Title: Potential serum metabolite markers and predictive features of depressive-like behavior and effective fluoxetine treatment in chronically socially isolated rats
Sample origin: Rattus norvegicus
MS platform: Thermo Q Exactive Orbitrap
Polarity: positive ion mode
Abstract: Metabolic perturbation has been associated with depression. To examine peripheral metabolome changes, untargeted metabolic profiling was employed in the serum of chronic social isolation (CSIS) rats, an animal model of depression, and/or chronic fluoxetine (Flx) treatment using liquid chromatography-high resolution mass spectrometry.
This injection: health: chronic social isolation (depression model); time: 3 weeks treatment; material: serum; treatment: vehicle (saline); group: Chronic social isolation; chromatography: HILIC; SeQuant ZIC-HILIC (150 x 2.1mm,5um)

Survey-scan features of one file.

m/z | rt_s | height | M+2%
276.155 | 910 | 2.0e5 | -
180.086 | 910 | 1.2e5 | -
238.109 | 910 | 3.2e4 | -
298.137 | 910 | 2.8e4 | -
100.079 | 910 | 2.3e4 | -
225.123 | 913 | 5.1e5 | -
219.134 | 913 | 2.3e5 | -
139.988 | 913 | 1.9e5 | -
223.988 | 913 | 1.7e5 | -
181.014 | 913 | 1.2e5 | -
141.983 | 913 | 7.3e4 | -
199.001 | 913 | 6.7e4 | -
288.118 | 913 | 6.1e4 | -
226.012 | 913 | 5.8e4 | -
186.981 | 913 | 5.4e4 | -
195.993 | 913 | 5.3e4 | -
183.010 | 913 | 4.0e4 | -
155.974 | 913 | 3.9e4 | -
200.996 | 913 | 3.9e4 | -
328.915 | 913 | 3.9e4 | -
240.170 | 913 | 3.9e4 | -
152.995 | 913 | 2.9e4 | -
178.991 | 913 | 2.8e4 | -
213.983 | 913 | 2.7e4 | -
211.056 | 913 | 2.7e4 | -
147.983 | 913 | 2.5e4 | -
96.057 | 913 | 2.4e4 | -
238.027 | 913 | 2.0e4 | -
223.074 | 917 | 1.4e5 | -
317.181 | 917 | 1.1e5 | -
82.065 | 917 | 1.6e4 | -
143.118 | 920 | 5.9e5 | -
196.153 | 920 | 4.6e5 | -
192.061 | 920 | 4.4e5 | 14
123.040 | 920 | 4.3e5 | 14
279.686 | 920 | 3.5e5 | -
241.031 | 920 | 2.8e5 | -
164.067 | 920 | 2.8e5 | 14
210.121 | 920 | 2.7e5 | -
249.045 | 920 | 2.6e5 | -
